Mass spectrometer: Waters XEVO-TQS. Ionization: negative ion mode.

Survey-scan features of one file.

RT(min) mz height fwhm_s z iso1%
1.09 244.984 2.4e6 16 - -
1.09 182.868 2.3e6 18 - -
1.09 335.334 2.3e6 27 - -
1.09 94.620 2.0e6 24 - -
1.09 292.433 2.0e6 39 - -
1.09 157.253 1.9e6 18 - -
1.09 95.068 1.6e6 67 - -
1.09 234.482 1.6e6 27 - -
1.09 76.751 1.5e6 12 - -
1.09 311.194 1.4e6 20 - -
1.09 113.320 1.1e6 18 - -
1.12 233.393 3.2e6 20 - -
1.12 58.306 3.1e6 12 - -
1.12 334.822 3.0e6 37 - -
1.12 292.561 2.9e6 10 - -
1.12 255.101 2.8e6 8 - -
1.12 244.856 2.7e6 27 - -
1.12 310.554 2.4e6 14 - -
1.12 117.291 2.4e6 18 - -
1.12 113.064 2.4e6 16 - -
1.12 173.519 2.3e6 16 - -
1.12 334.566 2.1e6 16 - -
1.12 254.781 1.9e6 14 - -
1.12 263.618 1.8e6 20 - -
1.12 234.354 1.8e6 31 - -
1.12 233.585 1.7e6 31 - -
1.12 209.060 1.6e6 31 - -
1.12 113.256 1.6e6 14 - -
1.12 76.944 1.2e6 16 - -
1.12 340.713 9.9e5 18 - -
1.16 194.715 4.2e6 18 - -
1.16 173.455 4.2e6 14 - -
1.16 219.498 4.2e6 18 - -
1.16 118.700 4.1e6 37 - -
1.16 219.562 4.0e6 14 - -
1.16 263.234 3.5e6 12 - -
1.16 116.523 3.4e6 12 - -
1.16 234.994 3.2e6 18 - -
1.16 172.366 3.2e6 14 - -
1.16 334.950 3.0e6 14 - -
1.16 168.331 2.8e6 14 - -
1.16 59.395 2.7e6 12 - -
1.16 202.976 2.4e6 12 - -
1.16 174.543 2.4e6 12 - -
1.16 272.775 2.2e6 29 - -
1.16 174.479 2.1e6 51 - -
1.16 163.400 1.9e6 35 - -
1.16 263.554 1.9e6 8 - -
1.16 209.316 1.8e6 12 - -
1.16 293.329 1.7e6 65 - -
1.16 317.085 1.7e6 14 - -
1.16 233.714 1.6e6 35 - -
1.16 209.124 1.5e6 67 - -
1.16 317.277 1.4e6 29 - -
1.16 316.893 1.3e6 24 - -
1.19 218.793 4.5e6 18 - -
1.19 213.350 4.4e6 14 - -
1.19 263.170 4.2e6 12 - -
1.19 213.414 3.7e6 8 - -
1.19 292.625 3.6e6 16 - -
1.19 262.913 3.6e6 16 - -
1.19 263.426 3.6e6 16 - -
1.19 334.630 2.3e6 12 - -
1.19 317.021 2.2e6 22 - -
1.19 335.270 1.9e6 18 - -
1.19 287.054 1.8e6 16 - -
1.19 174.287 1.8e6 16 - -
1.19 175.312 1.6e6 14 - -
1.19 116.394 1.5e6 18 - -
1.19 335.462 1.3e6 12 - -
1.19 170.253 1.1e6 35 - -
1.19 340.905 9.5e5 24 - -
1.22 163.080 3.8e6 27 - -
1.22 117.163 3.3e6 20 - -
1.22 233.457 2.9e6 33 - -
1.22 195.868 2.4e6 12 - -
1.22 334.758 2.4e6 27 - -
1.22 196.188 2.1e6 18 - -
1.22 182.804 2.1e6 24 - -
1.22 61.701 1.5e6 10 - -
1.22 157.125 1.4e6 12 - -
1.22 197.085 1.3e6 27 - -
1.22 245.368 1.2e6 22 - -
1.22 61.893 1.2e6 14 - -
1.22 283.020 1.2e6 10 - -
1.22 196.124 1.1e6 18 - -
1.22 208.739 1.1e6 20 - -
1.22 234.034 1.0e6 12 - -
1.22 311.450 8.3e5 14 - -
1.26 310.746 2.7e6 20 - -
1.26 245.112 1.9e6 43 - -
1.26 173.711 1.9e6 18 - -
1.26 61.765 1.7e6 16 - -
1.26 76.880 1.7e6 10 - -
1.26 95.260 1.7e6 18 - -
1.26 173.903 1.6e6 12 - -
1.26 169.868 1.4e6 12 - -
1.26 170.060 1.3e6 20 - -
1.26 254.717 1.2e6 24 - -
1.26 173.775 1.2e6 14 - -
1.29 232.817 4.6e6 43 - -
1.29 195.164 3.7e6 10 - -
1.29 274.055 2.3e6 20 - -
1.29 197.021 1.9e6 18 - -
1.33 154.371 2.1e6 24 - -
1.33 234.546 1.6e6 8 - -
1.33 234.610 1.5e6 49 - -
1.33 235.314 1.2e6 20 - -
1.36 232.753 4.2e6 47 - -
1.36 262.849 3.5e6 10 - -
1.36 292.689 2.4e6 20 - -
1.39 208.803 2.5e6 41 - -
1.39 245.048 2.1e6 10 - -
1.39 244.728 1.7e6 16 - -
1.39 208.932 1.4e6 49 - -
1.43 214.503 4.2e6 16 - -
1.43 216.744 3.9e6 12 - -
1.43 216.680 3.3e6 20 - -
1.46 123.567 4.5e6 12 - -
1.46 217.192 4.4e6 14 - -
1.46 304.983 4.0e6 10 - -
1.46 216.616 4.0e6 18 - -
1.46 216.936 3.9e6 14 - -
1.46 146.366 3.8e6 12 - -
1.46 217.256 3.7e6 18 - -
1.46 217.128 3.4e6 12 - -
1.46 377.338 3.3e6 12 - -
1.46 217.320 3.2e6 16 - -
1.46 215.527 2.9e6 12 - -
1.46 283.084 2.6e6 22 - -
1.46 283.276 2.5e6 35 - -
1.46 268.741 2.4e6 12 - -
1.46 372.856 2.0e6 12 - -
1.46 217.448 1.9e6 14 - -
1.46 245.240 1.9e6 18 - -
1.46 316.637 1.8e6 27 - -
1.46 220.778 1.7e6 20 - -
1.46 314.908 1.5e6 16 - -
1.50 156.868 4.1e6 20 - -
1.50 140.410 4.1e6 10 - -
1.50 145.725 4.0e6 12 - -
1.50 126.513 3.9e6 12 - -
1.50 61.829 3.8e6 18 - -
1.50 157.317 3.8e6 18 - -
1.50 145.789 3.6e6 14 - -
1.50 216.872 3.5e6 14 - -
1.50 145.982 3.4e6 14 - -
1.50 281.099 3.1e6 8 - -
1.50 146.238 3.1e6 12 - -
1.50 145.085 3.1e6 16 - -
1.50 146.110 3.0e6 12 - -
1.50 62.085 3.0e6 10 - -
1.50 146.174 3.0e6 14 - -
1.50 145.918 2.9e6 16 - -
1.50 223.148 2.8e6 14 - -
1.50 145.853 2.8e6 16 - -
1.50 146.430 2.8e6 12 - -
1.50 335.078 2.7e6 45 - -
1.50 220.202 2.6e6 16 - -
1.50 377.594 2.5e6 12 - -
1.50 144.957 2.5e6 16 - -
1.50 539.133 2.4e6 10 - -
1.50 143.292 2.3e6 12 - -
1.50 219.754 2.1e6 16 - -
1.50 539.069 1.9e6 10 - -
1.50 169.932 1.5e6 14 - -
1.50 203.168 1.3e6 27 - -
1.53 145.149 4.6e6 10 - -
1.53 145.341 4.5e6 14 - -
1.53 62.021 4.5e6 10 - -
1.53 243.063 4.5e6 10 - -
1.53 156.932 4.2e6 16 - -
1.53 243.319 3.9e6 10 - -
1.53 266.691 3.9e6 12 - -
1.53 216.808 3.8e6 18 - -
1.53 151.169 3.8e6 6 - -
1.53 134.902 3.8e6 16 - -
1.53 146.046 3.7e6 14 - -
1.53 156.676 3.6e6 14 - -
1.53 144.637 3.6e6 14 - -
1.53 266.627 3.6e6 12 - -
1.53 145.021 3.5e6 12 - -
1.53 243.191 3.5e6 10 - -
1.53 61.765 3.5e6 8 - -
1.53 146.302 3.5e6 12 - -
1.53 156.740 3.4e6 18 - -
1.53 145.213 3.4e6 18 - -
1.53 157.445 3.2e6 14 - -
1.53 144.829 3.2e6 12 - -
1.53 144.765 3.1e6 18 - -
1.53 157.381 2.8e6 14 - -
1.53 242.871 2.7e6 14 - -
1.53 243.127 2.7e6 10 - -
1.53 61.573 2.7e6 12 - -
1.53 216.552 2.7e6 20 - -
1.53 134.967 2.6e6 12 - -
1.53 113.256 2.6e6 16 - -
1.53 144.893 2.6e6 14 - -
1.53 278.922 2.6e6 10 - -
1.53 145.533 2.5e6 14 - -
1.53 278.858 2.3e6 8 - -
1.53 215.591 2.3e6 12 - -
1.53 283.148 2.3e6 22 - -
1.53 124.464 2.2e6 8 - -
1.53 269.189 2.2e6 12 - -
1.53 145.661 2.2e6 18 - -
1.53 112.808 2.2e6 22 - -
1.53 116.074 2.1e6 12 - -
1.53 334.630 2.1e6 14 - -
1.53 254.973 1.9e6 29 - -
1.53 269.445 1.8e6 16 - -
1.53 255.678 1.8e6 16 - -
1.53 280.715 1.7e6 10 - -
1.53 325.345 1.6e6 14 - -
1.53 306.584 1.5e6 27 - -
1.53 334.566 1.3e6 31 - -
1.56 126.641 4.3e6 12 - -
1.56 112.936 3.6e6 16 - -
1.56 145.405 3.5e6 12 - -
1.56 113.000 3.4e6 16 - -
1.56 119.020 3.4e6 12 - -
1.56 144.701 3.3e6 12 - -
1.56 156.548 3.0e6 10 - -
1.56 112.616 2.9e6 24 - -
1.56 217.384 2.8e6 20 - -
1.56 255.357 2.8e6 20 - -
1.56 162.632 2.7e6 14 - -
1.56 113.128 2.6e6 18 - -
1.56 269.061 2.6e6 10 - -
1.56 268.869 2.6e6 16 - -
1.56 112.744 2.5e6 20 - -
1.56 280.971 2.5e6 10 - -
1.56 112.872 2.3e6 24 - -
1.56 269.125 2.3e6 14 - -
1.56 143.228 2.3e6 12 - -
1.56 326.626 2.3e6 12 - -
1.56 219.690 2.2e6 14 - -
1.56 316.701 2.1e6 20 - -
1.56 112.680 2.0e6 20 - -
1.56 340.905 2.0e6 10 - -
1.56 268.997 2.0e6 16 - -
1.56 150.592 2.0e6 16 - -
1.56 269.253 1.9e6 12 - -
1.56 142.972 1.8e6 24 - -
1.60 219.562 4.3e6 14 - -
1.60 218.793 4.0e6 27 - -
1.60 145.277 3.4e6 14 - -
1.60 58.306 3.2e6 14 - -
1.60 96.925 2.7e6 10 - -
1.60 61.637 2.3e6 12 - -
1.60 156.612 2.3e6 12 - -
1.60 340.649 1.9e6 18 - -
1.60 255.293 1.3e6 65 - -
1.60 88.792 1.3e6 12 - -
1.60 168.011 1.3e6 14 - -
1.63 282.956 2.9e6 16 - -
1.63 61.701 2.9e6 12 - -
1.63 283.212 2.3e6 33 - -
1.63 57.602 1.6e6 22 - -
1.67 183.060 3.5e6 8 - -
1.67 218.601 2.2e6 88 - -
1.73 255.229 1.9e6 20 - -
1.77 283.468 2.1e6 14 - -
1.77 282.828 1.9e6 16 - -
1.77 254.781 1.3e6 14 - -
1.77 178.962 1.1e6 16 - -
1.80 129.779 2.9e6 12 - -
1.80 202.656 1.2e6 14 - -
1.80 220.394 9.8e5 10 - -
1.84 130.227 4.5e6 8 - -
1.84 129.971 4.3e6 12 - -
1.84 129.843 4.0e6 8 - -
1.84 129.651 2.6e6 14 - -
1.84 130.356 2.5e6 12 - -
1.84 178.834 2.4e6 18 - -
1.84 153.923 1.2e6 14 - -
1.84 283.660 1.1e6 14 - -
1.87 169.548 4.2e6 10 - -
1.87 130.163 4.0e6 20 - -
1.87 57.922 4.0e6 14 - -
1.87 129.907 4.0e6 12 - -
1.87 58.114 3.9e6 12 - -
1.87 130.420 3.9e6 12 - -
1.87 130.292 3.7e6 10 - -
1.87 58.178 3.6e6 8 - -
1.87 58.050 3.1e6 10 - -
1.87 57.986 2.8e6 12 - -
1.87 129.715 2.8e6 22 - -
1.87 163.080 2.7e6 20 - -
1.87 57.730 2.5e6 16 - -
1.87 280.715 2.4e6 16 - -
1.87 195.164 2.3e6 27 - -
1.87 57.538 2.3e6 18 - -
1.87 255.165 2.2e6 18 - -
1.87 179.090 2.1e6 8 - -
1.87 169.676 2.1e6 65 - -
1.87 130.484 1.9e6 16 - -
1.87 133.109 1.9e6 18 - -
1.87 178.770 1.8e6 20 - -
1.87 364.852 1.6e6 24 - -
1.87 178.706 1.4e6 22 - -
1.87 215.335 1.2e6 20 - -
1.87 243.511 1.1e6 16 - -
1.87 262.529 1.1e6 10 - -
1.90 279.434 3.7e6 14 - -
1.90 279.370 3.6e6 14 - -
1.90 279.242 3.5e6 12 - -
1.90 57.858 3.4e6 8 - -
1.90 57.666 2.8e6 14 - -
1.90 242.871 2.7e6 16 - -
1.90 57.794 2.4e6 16 - -
1.90 182.676 2.4e6 77 - -
1.90 243.319 2.2e6 18 - -
1.90 61.765 2.2e6 16 - -
1.90 134.774 2.1e6 29 - -
1.90 316.893 2.1e6 16 - -
1.90 57.474 1.8e6 10 - -
1.90 134.518 1.7e6 16 - -
1.90 281.291 1.6e6 14 - -
1.90 254.845 1.5e6 20 - -
1.90 317.021 1.4e6 10 - -
1.90 203.232 1.3e6 20 - -
1.90 179.026 1.2e6 14 - -
1.94 278.730 2.9e6 14 - -
1.94 243.383 2.7e6 14 - -
1.94 170.125 2.6e6 16 - -
1.94 243.063 2.5e6 16 - -
1.94 135.287 2.2e6 31 - -
1.94 242.614 2.1e6 10 - -
1.94 243.447 1.8e6 14 - -
1.94 135.415 1.6e6 27 - -
1.94 316.765 1.4e6 12 - -
1.94 62.213 1.2e6 16 - -
1.97 58.370 4.5e6 16 - -
1.97 118.700 4.2e6 8 - -
1.97 118.764 4.0e6 12 - -
1.97 118.828 3.9e6 37 - -
1.97 281.099 3.2e6 16 - -
1.97 279.306 3.1e6 12 - -
1.97 280.971 2.9e6 8 - -
1.97 280.907 2.5e6 14 - -
1.97 208.932 2.3e6 20 - -
1.97 280.843 2.3e6 16 - -
1.97 208.739 2.2e6 14 - -
1.97 281.163 2.1e6 18 - -
1.97 168.267 2.0e6 12 - -
1.97 279.562 1.9e6 10 - -
1.97 154.371 1.4e6 16 - -
1.97 280.779 1.4e6 16 - -
1.97 283.148 9.1e5 18 - -
2.01 279.178 4.2e6 14 - -
2.01 278.986 4.2e6 12 - -
2.01 242.935 3.9e6 16 - -
2.01 243.127 3.6e6 16 - -
2.01 279.050 2.9e6 16 - -
2.01 162.504 2.6e6 18 - -
2.01 208.675 2.6e6 18 - -
2.01 279.498 2.4e6 8 - -
2.01 117.099 2.4e6 8 - -
2.01 242.678 2.3e6 12 - -
2.01 242.743 2.3e6 14 - -
2.01 208.867 2.2e6 33 - -
2.01 278.538 2.2e6 16 - -
2.01 208.547 2.1e6 27 - -
2.01 134.582 2.0e6 33 - -
2.01 132.853 1.9e6 24 - -
2.01 168.139 1.9e6 12 - -
2.01 134.710 1.7e6 31 - -
2.01 280.651 1.5e6 24 - -
2.01 156.548 1.4e6 18 - -
2.04 278.858 3.2e6 10 - -
2.04 234.738 1.9e6 14 - -
2.04 282.892 1.8e6 49 - -
2.04 220.138 1.5e6 31 - -
2.04 245.048 1.3e6 22 - -
2.07 254.973 2.4e6 6 - -
2.07 278.602 2.3e6 18 - -
2.07 317.149 2.2e6 24 - -
2.07 202.784 1.6e6 20 - -
2.11 337.063 1.5e6 16 - -
2.11 156.612 9.7e5 20 - -
2.14 286.734 2.4e6 14 - -
2.14 113.192 2.1e6 63 - -
2.18 135.031 1.8e6 35 - -
2.18 209.380 1.2e6 14 - -
2.18 283.468 1.1e6 10 - -
2.21 244.728 2.2e6 18 - -
2.21 135.159 2.0e6 16 - -
2.21 254.909 1.9e6 33 - -
2.21 61.893 1.7e6 39 - -
2.21 283.596 1.6e6 22 - -
2.21 132.981 1.6e6 14 - -
2.24 182.868 4.6e6 8 - -
2.24 182.932 4.4e6 14 - -
2.24 183.060 3.9e6 16 - -
2.24 183.188 3.9e6 16 - -
2.24 183.124 3.9e6 16 - -
2.24 219.626 3.9e6 10 - -
2.24 195.099 3.9e6 10 - -
2.24 135.223 3.5e6 16 - -
